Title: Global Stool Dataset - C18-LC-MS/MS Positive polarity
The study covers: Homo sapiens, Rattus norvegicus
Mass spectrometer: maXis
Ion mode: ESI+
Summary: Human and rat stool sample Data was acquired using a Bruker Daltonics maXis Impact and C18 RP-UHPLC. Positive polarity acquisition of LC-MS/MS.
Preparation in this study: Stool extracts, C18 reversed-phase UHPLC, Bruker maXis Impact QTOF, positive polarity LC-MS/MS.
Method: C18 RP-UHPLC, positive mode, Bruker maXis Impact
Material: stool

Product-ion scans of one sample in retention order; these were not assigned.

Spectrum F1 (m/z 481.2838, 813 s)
data = [(151.939, 6), (154.980, 6), (156.150, 7), (173.995, 7), (181.961, 7), (185.084, 7), (186.121, 6), (191.010, 8), (211.001, 6), (229.032, 6), (230.156, 6), (247.193, 8), (263.088, 8), (281.123, 6), (289.141, 7), (299.166, 6), (308.187, 6), (362.260, 7), (376.416, 7), (408.225, 7), (414.401, 6), (481.284, 100)]

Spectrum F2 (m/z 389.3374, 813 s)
data = [(47.912, 12), (107.083, 10), (135.025, 13), (149.023, 100), (164.106, 10), (165.103, 15), (184.900, 12), (199.978, 10), (214.128, 11), (241.189, 11), (243.194, 11), (246.232, 11), (273.181, 11), (290.200, 10), (301.213, 10), (325.071, 10), (334.157, 12), (346.711, 12), (355.262, 14), (355.291, 10), (387.223, 12), (389.338, 21)]

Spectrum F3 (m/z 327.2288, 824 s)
data = [(111.127, 7), (117.089, 6), (123.076, 6), (128.061, 6), (140.081, 6), (163.150, 7), (164.108, 7), (212.905, 6), (215.884, 14), (216.888, 7), (220.866, 9), (233.902, 9), (235.892, 9), (249.138, 7), (256.267, 10), (259.269, 6), (261.896, 10), (267.141, 6), (284.291, 9), (302.107, 6), (325.215, 14), (327.229, 100)]

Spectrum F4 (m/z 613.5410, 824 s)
data = [(96.059, 7), (162.095, 12), (208.166, 8), (257.091, 8), (268.820, 7), (269.093, 7), (284.820, 8), (287.029, 10), (307.134, 7), (311.146, 9), (311.293, 7), (336.199, 8), (337.162, 8), (381.031, 7), (407.354, 7), (417.210, 8), (430.167, 7), (439.956, 8), (482.365, 9), (611.420, 29), (611.920, 21), (613.545, 100)]

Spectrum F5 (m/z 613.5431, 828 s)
data = [(107.054, 11), (121.111, 9), (131.068, 8), (132.098, 9), (179.090, 8), (205.058, 8), (213.125, 7), (284.264, 9), (288.199, 7), (289.158, 8), (335.248, 9), (355.212, 8), (357.151, 8), (384.106, 8), (389.246, 8), (414.437, 8), (548.246, 8), (552.405, 9), (611.425, 18), (611.519, 9), (612.021, 10), (613.546, 100)]

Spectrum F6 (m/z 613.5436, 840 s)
data = [(95.087, 6), (104.993, 6), (120.078, 7), (153.012, 6), (210.052, 13), (213.149, 6), (240.868, 6), (273.178, 6), (277.147, 7), (295.237, 6), (315.281, 6), (328.877, 6), (343.222, 6), (387.245, 7), (415.101, 8), (434.826, 6), (447.299, 7), (495.268, 7), (540.381, 7), (580.389, 7), (611.604, 6), (613.545, 100)]

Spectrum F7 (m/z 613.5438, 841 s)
data = [(150.058, 7), (174.071, 6), (210.110, 4), (210.860, 4), (229.975, 5), (266.173, 4), (278.148, 5), (286.034, 4), (305.148, 5), (312.301, 6), (319.099, 4), (327.275, 5), (343.218, 4), (355.688, 5), (454.313, 4), (469.216, 5), (489.336, 4), (516.291, 4), (537.584, 5), (610.921, 7), (611.525, 6), (613.544, 100)]

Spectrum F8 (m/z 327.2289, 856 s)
data = [(147.076, 5), (192.871, 6), (194.869, 9), (196.878, 6), (215.890, 6), (217.887, 9), (220.869, 9), (230.866, 7), (235.893, 6), (238.877, 7), (240.873, 7), (245.035, 7), (245.881, 9), (251.907, 8), (253.907, 6), (261.222, 5), (261.900, 10), (267.787, 8), (273.277, 7), (281.927, 6), (325.211, 24), (327.230, 100)]

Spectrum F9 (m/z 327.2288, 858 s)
data = [(115.963, 5), (117.968, 6), (135.967, 6), (163.000, 5), (186.220, 6), (189.157, 5), (192.875, 11), (205.084, 5), (215.182, 4), (215.892, 8), (216.941, 5), (217.885, 7), (228.896, 5), (233.898, 6), (234.901, 5), (235.892, 7), (237.956, 5), (243.881, 9), (261.893, 5), (263.886, 9), (325.211, 16), (327.229, 100)]

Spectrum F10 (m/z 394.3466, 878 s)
data = [(123.046, 11), (134.095, 32), (136.078, 10), (145.015, 11), (158.969, 12), (158.993, 12), (167.011, 10), (167.034, 9), (171.000, 16), (185.006, 13), (190.897, 10), (203.017, 12), (213.010, 18), (235.778, 10), (244.818, 10), (246.063, 10), (259.055, 11), (304.225, 11), (322.253, 11), (328.240, 11), (350.236, 14), (394.345, 100)]

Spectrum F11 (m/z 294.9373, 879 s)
data = [(93.038, 4), (105.066, 5), (115.963, 100), (116.984, 6), (117.960, 33), (119.954, 16), (132.089, 4), (133.103, 4), (133.974, 6), (136.972, 5), (159.979, 5), (163.114, 7), (164.970, 4), (172.084, 4), (185.133, 6), (191.942, 5), (209.154, 5), (211.944, 5), (229.956, 7), (231.951, 12), (247.963, 18), (275.071, 5)]

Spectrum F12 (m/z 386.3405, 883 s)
data = [(109.062, 8), (109.100, 6), (140.011, 7), (183.942, 8), (188.008, 7), (191.103, 8), (196.109, 7), (204.100, 7), (213.913, 6), (233.069, 7), (247.956, 8), (252.064, 6), (279.213, 6), (282.087, 7), (319.028, 7), (340.180, 7), (343.221, 7), (345.230, 11), (384.344, 7), (384.391, 8), (384.445, 7), (386.340, 100)]

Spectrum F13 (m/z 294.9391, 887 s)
data = [(88.088, 9), (97.956, 9), (112.934, 11), (115.963, 95), (116.964, 9), (117.960, 100), (119.958, 16), (119.976, 11), (120.955, 9), (133.975, 9), (151.105, 9), (169.005, 14), (173.013, 9), (174.930, 9), (198.185, 11), (211.944, 17), (226.142, 8), (229.960, 8), (230.955, 9), (237.125, 9), (293.166, 9), (293.225, 8)]

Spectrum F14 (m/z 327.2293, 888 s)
data = [(80.071, 7), (116.970, 10), (117.958, 8), (126.967, 8), (148.027, 7), (186.222, 9), (202.866, 10), (205.881, 10), (215.890, 13), (217.883, 22), (217.908, 8), (220.868, 29), (230.861, 9), (233.897, 16), (237.894, 9), (238.878, 19), (243.886, 10), (245.884, 11), (258.893, 8), (261.891, 8), (325.212, 19), (327.229, 100)]

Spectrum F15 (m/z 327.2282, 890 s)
data = [(116.970, 8), (192.874, 6), (194.869, 6), (196.115, 6), (202.863, 13), (210.884, 12), (211.877, 6), (214.905, 7), (215.888, 27), (220.869, 8), (221.870, 8), (230.870, 12), (231.173, 7), (233.898, 12), (235.893, 12), (245.880, 6), (261.896, 8), (267.069, 7), (269.025, 6), (281.150, 6), (325.216, 10), (327.227, 100)]

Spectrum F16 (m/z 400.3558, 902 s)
data = [(104.956, 6), (116.055, 6), (132.996, 6), (136.993, 6), (167.014, 5), (169.026, 5), (172.133, 7), (173.147, 5), (181.056, 5), (189.005, 7), (189.084, 5), (191.106, 5), (196.067, 5), (197.917, 6), (199.144, 5), (230.005, 6), (233.069, 5), (290.096, 5), (398.238, 8), (398.340, 8), (398.391, 5), (400.355, 100)]

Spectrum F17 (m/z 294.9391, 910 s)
data = [(99.949, 13), (115.964, 100), (116.971, 15), (117.960, 62), (118.968, 9), (119.955, 17), (121.954, 12), (125.960, 10), (133.975, 14), (136.970, 10), (143.087, 13), (155.986, 9), (160.084, 10), (184.995, 10), (186.021, 12), (186.786, 13), (215.970, 10), (219.133, 12), (221.148, 12), (231.947, 10), (247.969, 17), (293.249, 10)]

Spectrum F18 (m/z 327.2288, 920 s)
data = [(97.104, 9), (115.965, 14), (192.873, 15), (202.868, 9), (210.886, 18), (212.878, 8), (215.887, 15), (216.897, 8), (217.881, 14), (220.868, 19), (222.862, 9), (229.894, 10), (230.863, 16), (233.899, 19), (235.890, 13), (238.880, 9), (242.868, 8), (243.884, 10), (244.892, 9), (245.877, 12), (325.215, 17), (327.228, 100)]

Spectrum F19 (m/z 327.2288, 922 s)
data = [(100.954, 10), (120.968, 8), (158.961, 10), (192.875, 14), (199.761, 7), (199.893, 8), (202.870, 11), (210.884, 10), (215.891, 20), (216.889, 13), (220.870, 14), (232.869, 10), (233.900, 24), (234.899, 10), (235.893, 10), (237.892, 8), (238.881, 17), (256.889, 9), (261.895, 20), (263.899, 10), (325.213, 20), (327.228, 100)]

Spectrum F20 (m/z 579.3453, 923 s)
data = [(107.083, 9), (140.044, 9), (199.062, 14), (216.122, 8), (254.887, 10), (277.155, 9), (278.198, 12), (298.937, 8), (313.215, 9), (355.186, 13), (356.994, 13), (373.226, 13), (389.234, 11), (396.206, 11), (399.219, 9), (407.856, 10), (443.143, 11), (451.842, 8), (487.338, 8), (521.316, 8), (577.351, 11), (579.350, 100)]

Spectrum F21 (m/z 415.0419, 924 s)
data = [(116.052, 100), (128.146, 80), (142.999, 72), (158.970, 67), (164.995, 57), (172.114, 63), (176.065, 69), (201.022, 57), (208.023, 62), (227.192, 62), (229.966, 72), (233.075, 62), (277.191, 65), (286.037, 56), (287.070, 60), (288.027, 66), (290.105, 58), (325.236, 57), (412.477, 59), (413.146, 59), (413.286, 61), (413.330, 81)]

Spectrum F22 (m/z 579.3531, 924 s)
data = [(114.061, 10), (158.968, 8), (194.093, 9), (203.005, 12), (204.063, 9), (210.966, 10), (226.943, 10), (227.033, 10), (233.085, 10), (303.837, 15), (333.979, 9), (343.222, 10), (345.232, 17), (373.227, 13), (375.152, 8), (396.860, 10), (411.070, 12), (467.211, 9), (475.185, 10), (493.248, 8), (532.458, 11), (579.349, 100)]

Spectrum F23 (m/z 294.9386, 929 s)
data = [(115.964, 74), (116.059, 8), (117.960, 100), (119.955, 16), (121.954, 7), (133.937, 7), (133.977, 7), (135.080, 7), (135.969, 8), (147.004, 8), (158.964, 8), (161.092, 7), (162.006, 8), (171.999, 7), (211.946, 12), (227.006, 7), (229.954, 14), (231.950, 15), (247.973, 7), (269.188, 7), (272.978, 8), (293.192, 10)]

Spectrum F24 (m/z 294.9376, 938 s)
data = [(80.092, 8), (97.954, 13), (99.969, 9), (115.963, 87), (116.970, 20), (117.958, 100), (119.955, 29), (121.950, 8), (123.978, 14), (133.971, 22), (141.989, 9), (158.961, 24), (159.000, 9), (167.003, 8), (191.103, 8), (211.948, 23), (229.956, 20), (231.947, 13), (233.157, 9), (247.965, 8), (249.960, 9), (292.208, 8)]

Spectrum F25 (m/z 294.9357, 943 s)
data = [(65.972, 7), (115.965, 100), (116.970, 10), (117.960, 92), (119.085, 7), (119.955, 15), (120.957, 7), (133.973, 10), (135.968, 7), (137.058, 9), (167.034, 7), (167.950, 7), (185.971, 8), (187.156, 7), (200.135, 9), (204.975, 7), (210.095, 7), (211.943, 13), (213.940, 8), (229.955, 21), (231.950, 15), (293.193, 13)]

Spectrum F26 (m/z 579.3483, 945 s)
data = [(170.048, 18), (175.035, 11), (184.061, 8), (199.062, 13), (214.081, 9), (215.121, 9), (235.116, 11), (305.669, 13), (327.224, 22), (338.861, 10), (343.226, 9), (350.024, 11), (373.216, 10), (373.268, 10), (429.104, 11), (447.307, 9), (512.999, 12), (524.052, 11), (576.394, 12), (576.441, 8), (577.238, 11), (579.346, 100)]

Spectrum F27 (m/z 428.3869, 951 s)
data = [(130.062, 7), (157.148, 5), (187.006, 6), (189.000, 6), (193.095, 5), (199.958, 6), (215.039, 11), (217.029, 7), (217.122, 5), (227.108, 7), (227.237, 6), (249.113, 6), (254.246, 6), (318.177, 6), (339.791, 6), (380.197, 6), (384.313, 5), (387.170, 6), (412.372, 8), (413.370, 6), (426.288, 7), (428.387, 100)]

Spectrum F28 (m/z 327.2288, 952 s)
data = [(115.964, 9), (192.873, 21), (194.871, 12), (215.886, 16), (217.885, 9), (219.881, 10), (220.866, 15), (222.865, 9), (228.895, 7), (229.102, 11), (230.872, 7), (232.861, 7), (233.898, 28), (235.894, 13), (238.880, 10), (243.888, 12), (245.883, 8), (252.156, 7), (261.893, 12), (263.891, 14), (325.214, 16), (327.231, 100)]

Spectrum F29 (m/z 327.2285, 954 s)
data = [(109.056, 6), (115.962, 16), (184.987, 6), (186.221, 13), (192.867, 6), (194.867, 10), (202.857, 7), (212.877, 14), (215.890, 8), (216.885, 8), (217.888, 8), (220.870, 19), (222.858, 8), (228.891, 9), (230.864, 15), (233.900, 20), (235.895, 9), (238.878, 9), (243.887, 13), (246.901, 8), (325.216, 12), (327.229, 100)]

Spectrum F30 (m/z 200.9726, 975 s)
data = [(94.943, 10), (96.938, 100), (97.940, 12), (108.960, 11), (113.939, 24), (114.949, 28), (115.946, 12), (115.975, 10), (124.947, 11), (132.959, 22), (133.959, 9), (134.951, 9), (137.961, 28), (138.968, 20), (141.938, 20), (142.933, 16), (143.988, 12), (155.975, 22), (156.981, 9), (161.946, 21), (174.103, 10), (177.952, 9)]
